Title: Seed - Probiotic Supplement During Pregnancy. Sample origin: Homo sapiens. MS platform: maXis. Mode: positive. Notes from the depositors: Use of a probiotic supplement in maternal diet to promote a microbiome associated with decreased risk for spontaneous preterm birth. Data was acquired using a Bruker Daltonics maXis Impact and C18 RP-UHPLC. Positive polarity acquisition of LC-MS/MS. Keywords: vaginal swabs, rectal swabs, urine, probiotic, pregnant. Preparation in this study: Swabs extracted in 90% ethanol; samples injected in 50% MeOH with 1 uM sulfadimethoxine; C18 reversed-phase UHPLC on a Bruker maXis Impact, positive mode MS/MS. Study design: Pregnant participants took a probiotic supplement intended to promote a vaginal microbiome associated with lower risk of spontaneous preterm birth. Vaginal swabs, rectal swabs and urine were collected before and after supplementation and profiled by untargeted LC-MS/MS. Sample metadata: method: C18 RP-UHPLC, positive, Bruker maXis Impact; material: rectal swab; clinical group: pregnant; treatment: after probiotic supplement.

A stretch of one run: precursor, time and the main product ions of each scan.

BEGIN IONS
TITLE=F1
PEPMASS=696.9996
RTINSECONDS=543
157.1048 65
175.1342 95
186.1225 75
331.2072 71
337.1055 58
389.2499 93
447.2999 73
621.4237 100
694.4779 71
695.4603 85
END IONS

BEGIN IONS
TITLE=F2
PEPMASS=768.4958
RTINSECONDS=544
133.0851 2
337.1029 2
633.1392 2
699.4738 1
765.5491 2
766.4161 2
766.5067 2
768.4956 100
END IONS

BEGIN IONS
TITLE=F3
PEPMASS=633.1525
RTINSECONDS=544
87.0419 2
223.0647 4
287.0094 3
299.0646 3
356.0703 5
357.0665 4
358.0725 3
372.1043 2
631.4261 3
633.1527 100
END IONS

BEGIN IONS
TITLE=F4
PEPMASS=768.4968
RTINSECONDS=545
89.0596 1
337.1044 3
365.1372 2
699.4962 2
699.9863 2
765.4584 1
765.5275 3
768.4948 100
END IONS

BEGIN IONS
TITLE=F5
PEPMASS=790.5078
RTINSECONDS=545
133.0855 3
177.1106 1
365.1407 2
434.3575 2
447.3314 1
786.5116 2
787.5455 2
790.5097 100
END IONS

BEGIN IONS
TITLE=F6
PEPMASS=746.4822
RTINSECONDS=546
144.0802 1
337.1086 2
698.4736 2
698.9680 2
743.4756 2
744.5242 3
746.4797 100
END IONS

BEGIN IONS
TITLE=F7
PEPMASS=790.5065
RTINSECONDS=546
133.0867 3
144.0766 2
337.1045 5
477.3576 2
702.9586 2
746.4811 2
787.4952 2
787.5646 2
788.5243 2
790.5092 100
END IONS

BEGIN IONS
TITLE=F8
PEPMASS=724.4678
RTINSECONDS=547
133.0832 2
284.8153 2
337.1013 2
599.4362 2
610.3387 2
621.3249 3
721.4510 2
722.4691 3
724.4691 100
END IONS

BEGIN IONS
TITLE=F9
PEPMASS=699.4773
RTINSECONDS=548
89.0615 1
133.0840 1
166.0923 1
337.1046 1
505.3401 1
696.4532 1
697.4645 1
697.9676 1
699.4766 100
END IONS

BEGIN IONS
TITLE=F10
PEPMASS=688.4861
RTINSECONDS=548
115.0748 100
117.0908 23
311.1855 30
387.2374 40
389.2512 15
445.2805 31
503.3228 19
561.3608 15
684.9594 36
685.4654 19
END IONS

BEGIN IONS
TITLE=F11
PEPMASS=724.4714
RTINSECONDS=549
87.0450 1
187.0917 1
337.1157 1
447.2908 1
593.3286 2
621.3260 3
721.4765 3
722.3830 2
722.4628 2
724.4689 100
END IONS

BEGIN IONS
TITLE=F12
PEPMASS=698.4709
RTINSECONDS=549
89.0587 1
115.0759 1
261.1249 1
337.1080 1
365.1442 1
447.2997 1
503.3175 1
640.4048 1
695.4402 1
698.4719 100
END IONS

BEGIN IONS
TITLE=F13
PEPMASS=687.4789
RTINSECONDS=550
115.0752 33
387.2368 13
445.2785 14
447.3004 6
503.3227 8
661.4553 6
684.4548 100
684.9562 82
685.4584 40
685.9554 11
END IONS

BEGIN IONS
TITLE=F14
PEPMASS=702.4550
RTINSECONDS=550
698.4716 6
698.9728 65
699.4758 79
699.9808 42
700.4825 18
702.4553 100
END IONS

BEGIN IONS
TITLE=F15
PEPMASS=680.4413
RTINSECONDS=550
133.0868 2
337.1028 6
365.1358 13
366.1426 2
661.4610 3
676.9476 2
677.4450 15
677.9446 10
678.4512 6
680.4420 100
END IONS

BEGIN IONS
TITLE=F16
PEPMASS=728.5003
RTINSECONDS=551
337.1074 1
702.4454 1
724.4752 1
724.9705 15
725.4707 10
725.9709 5
726.4750 1
728.4995 100
END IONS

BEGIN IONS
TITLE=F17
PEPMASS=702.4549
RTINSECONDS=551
108.0860 2
117.0900 2
175.1311 2
698.4579 2
698.9728 17
699.4778 38
699.9800 26
700.4822 8
702.4550 100
END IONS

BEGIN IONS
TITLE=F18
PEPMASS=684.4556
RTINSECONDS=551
115.0745 2
658.4209 1
661.4507 7
661.9505 4
662.4534 2
680.4429 1
680.9443 24
681.4456 15
681.9488 6
684.4551 100
END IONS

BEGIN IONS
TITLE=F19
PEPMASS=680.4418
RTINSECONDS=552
133.0845 2
165.0931 1
337.1040 5
365.1359 11
366.1445 3
661.4492 4
661.9590 5
677.4531 4
677.9536 3
680.4426 100
END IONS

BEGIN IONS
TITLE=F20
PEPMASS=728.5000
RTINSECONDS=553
724.9686 2
725.4758 2
725.9738 1
728.5004 100
END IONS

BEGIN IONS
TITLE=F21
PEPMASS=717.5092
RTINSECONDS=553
117.0914 86
157.1032 33
175.1329 70
313.2007 49
389.2520 78
447.2963 100
505.3366 76
563.3802 74
621.4209 50
679.4619 50
END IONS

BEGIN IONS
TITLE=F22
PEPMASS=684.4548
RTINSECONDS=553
658.4331 2
661.4551 7
661.9526 5
662.4550 3
680.4349 1
680.9433 20
681.4443 17
681.9473 5
682.4478 2
684.4559 100
END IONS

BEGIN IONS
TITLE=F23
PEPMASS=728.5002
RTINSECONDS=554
724.9700 1
725.4713 1
728.5007 100
END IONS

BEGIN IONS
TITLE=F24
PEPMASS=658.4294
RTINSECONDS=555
166.0895 2
365.1409 2
463.2570 2
655.4216 3
655.4646 3
656.4362 2
658.4266 100
END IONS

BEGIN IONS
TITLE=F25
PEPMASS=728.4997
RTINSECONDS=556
337.1046 4
338.1095 1
728.4994 100
END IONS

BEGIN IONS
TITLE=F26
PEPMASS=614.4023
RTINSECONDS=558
171.1158 3
337.1071 3
611.3386 3
614.4006 100
END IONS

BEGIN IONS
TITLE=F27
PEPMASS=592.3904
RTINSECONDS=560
589.4134 12
590.4048 13
592.3906 100
END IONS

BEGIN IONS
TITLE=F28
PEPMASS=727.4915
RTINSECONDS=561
337.1057 2
389.2491 1
668.3341 1
721.1080 1
724.3984 2
724.4612 1
725.3970 1
725.4323 1
725.5120 1
727.4916 100
END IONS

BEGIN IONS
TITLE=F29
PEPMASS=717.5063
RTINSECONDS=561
115.0742 39
175.1349 11
387.2375 18
445.2797 23
503.3189 15
561.3615 11
713.9761 100
714.4794 69
714.9787 22
715.4854 12
END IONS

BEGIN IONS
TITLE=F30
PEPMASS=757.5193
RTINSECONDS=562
284.8164 1
447.3015 1
753.9879 1
754.4821 1
755.4410 1
755.5090 1
757.5222 100
END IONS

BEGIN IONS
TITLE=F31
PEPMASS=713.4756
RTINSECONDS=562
115.0743 5
387.2368 3
445.2797 1
505.3260 1
690.4737 4
690.9756 4
691.4782 2
709.9559 1
710.4764 1
713.4753 100
END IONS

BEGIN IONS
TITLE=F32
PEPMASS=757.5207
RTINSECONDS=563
117.0898 1
621.4185 1
737.5173 1
753.9949 1
754.4846 1
755.5653 1
757.5201 100
END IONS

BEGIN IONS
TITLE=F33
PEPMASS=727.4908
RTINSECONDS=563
337.1054 6
622.3091 2
668.3344 4
669.3434 2
724.4017 14
724.9581 2
725.4094 7
727.4888 100
END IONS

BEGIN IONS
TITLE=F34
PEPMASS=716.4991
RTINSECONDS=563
690.4752 6
713.4747 100
713.9777 79
714.4780 41
714.9778 13
END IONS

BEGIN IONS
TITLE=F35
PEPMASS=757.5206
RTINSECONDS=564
754.5012 1
757.5195 100
END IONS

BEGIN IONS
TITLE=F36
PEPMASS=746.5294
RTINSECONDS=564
117.0904 100
157.1017 38
175.1327 80
331.2062 33
389.2508 75
447.2963 99
505.3353 61
563.3793 48
621.4205 48
679.4601 41
END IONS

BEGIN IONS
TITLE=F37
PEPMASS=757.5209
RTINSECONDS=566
447.2927 1
757.5209 100
END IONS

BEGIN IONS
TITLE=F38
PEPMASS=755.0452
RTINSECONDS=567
117.0920 100
175.1328 57
389.2515 82
447.2949 78
505.3320 52
563.3757 48
621.4202 33
679.4609 56
751.4913 35
753.4866 53
END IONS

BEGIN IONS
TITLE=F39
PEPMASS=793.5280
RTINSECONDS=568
337.1108 7
757.5194 43
758.0247 39
758.5145 11
759.0256 4
789.5826 4
791.5297 5
791.5781 4
793.5347 100
END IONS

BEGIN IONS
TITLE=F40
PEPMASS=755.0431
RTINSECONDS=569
117.0905 54
175.1314 43
186.1244 38
233.1765 37
331.2081 34
389.2538 62
447.2950 100
505.3391 44
563.3762 62
621.4179 49
END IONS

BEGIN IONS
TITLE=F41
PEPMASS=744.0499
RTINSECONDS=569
115.0751 65
117.0900 76
175.1320 70
331.2102 38
389.2520 85
447.2938 100
505.3357 82
563.3767 70
621.4185 56
679.4609 63
END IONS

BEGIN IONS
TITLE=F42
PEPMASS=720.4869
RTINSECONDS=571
117.0897 11
284.8145 6
337.1042 12
342.7740 7
717.4325 7
717.4959 8
717.5659 10
717.9308 10
720.4840 100
END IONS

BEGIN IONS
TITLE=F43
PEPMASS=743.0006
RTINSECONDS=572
115.0748 18
117.0915 6
387.2356 6
445.2743 5
447.2903 5
503.3207 6
505.3326 5
563.3802 5
621.4169 6
742.9982 100
END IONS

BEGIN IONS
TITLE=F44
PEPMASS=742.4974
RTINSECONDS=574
115.0749 3
117.0895 2
387.2367 2
445.2772 2
447.2946 1
503.3202 1
563.3770 1
719.4986 3
719.9961 3
742.4966 100
END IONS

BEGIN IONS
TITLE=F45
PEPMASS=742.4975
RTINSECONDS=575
87.0440 1
115.0754 2
445.2758 1
447.2871 1
690.9716 1
719.4955 4
719.9957 2
720.4973 2
739.5638 1
742.4979 100
END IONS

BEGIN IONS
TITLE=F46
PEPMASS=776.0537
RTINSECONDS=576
117.0903 100
157.1016 38
175.1327 64
389.2508 66
447.2943 84
505.3364 84
563.3786 67
621.4216 56
679.4604 40
737.5089 37
END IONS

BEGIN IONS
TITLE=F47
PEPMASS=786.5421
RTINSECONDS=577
785.5343 4
786.0370 4
786.5417 100
786.8737 1
END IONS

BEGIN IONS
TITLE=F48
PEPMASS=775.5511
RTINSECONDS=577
117.0907 80
175.1322 61
233.1742 38
389.2504 82
447.2934 100
505.3355 65
563.3795 54
621.4199 76
679.4639 45
737.5046 45
END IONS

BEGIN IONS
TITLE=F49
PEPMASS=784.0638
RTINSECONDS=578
117.0901 100
175.1334 58
186.1239 42
389.2535 62
447.2922 87
505.3345 71
563.3778 79
621.4244 68
679.4646 58
737.5038 67
END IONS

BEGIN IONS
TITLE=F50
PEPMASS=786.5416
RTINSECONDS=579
785.5344 7
786.0354 7
786.5419 100
786.9066 1
END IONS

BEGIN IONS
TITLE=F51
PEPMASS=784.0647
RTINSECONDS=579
117.0907 49
175.1327 38
233.1741 41
389.2536 73
447.2929 100
505.3370 79
563.3784 86
621.4238 38
679.4590 59
737.5009 41
END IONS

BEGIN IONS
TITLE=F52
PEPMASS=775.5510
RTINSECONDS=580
115.0745 52
117.0906 100
175.1320 63
389.2513 84
447.2947 97
505.3355 72
563.3786 67
621.4204 61
679.4610 58
737.5052 46
END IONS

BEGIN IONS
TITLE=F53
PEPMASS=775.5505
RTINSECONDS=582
115.0747 80
117.0904 90
175.1329 60
389.2522 90
447.2950 100
505.3369 83
563.3787 73
621.4195 61
679.4623 58
737.5049 49
END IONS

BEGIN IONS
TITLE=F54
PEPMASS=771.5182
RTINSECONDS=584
115.0750 17
117.0904 14
175.1330 8
387.2363 10
389.2505 15
447.2943 13
505.3359 10
563.3779 10
621.4200 9
771.5178 100
END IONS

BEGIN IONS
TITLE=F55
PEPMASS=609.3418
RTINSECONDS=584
80.9475 3
82.9451 2
177.0441 3
355.0631 3
607.3278 40
607.4304 3
609.3412 100
END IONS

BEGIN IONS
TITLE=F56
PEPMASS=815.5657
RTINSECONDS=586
117.0926 1
337.1085 1
365.1365 1
786.5471 2
787.0292 1
787.5333 1
813.5610 1
815.5626 100
END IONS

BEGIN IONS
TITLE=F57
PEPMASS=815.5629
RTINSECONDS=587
117.0905 1
175.1326 1
186.1212 1
337.1107 1
389.2527 1
815.5641 100
END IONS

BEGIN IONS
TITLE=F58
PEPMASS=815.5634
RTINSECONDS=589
175.1328 1
447.2995 1
563.3807 1
679.4615 1
815.5635 100
END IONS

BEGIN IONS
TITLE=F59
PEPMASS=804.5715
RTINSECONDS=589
117.0906 100
175.1327 67
186.1233 43
389.2518 96
447.2935 100
505.3369 94
563.3771 82
621.4202 78
679.4602 49
795.5436 48
END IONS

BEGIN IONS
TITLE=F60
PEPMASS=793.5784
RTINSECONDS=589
87.0434 24
99.0805 25
108.0852 56
115.0750 36
117.0904 100
137.1069 19
157.1222 36
166.1275 17
175.1328 58
233.1756 32
END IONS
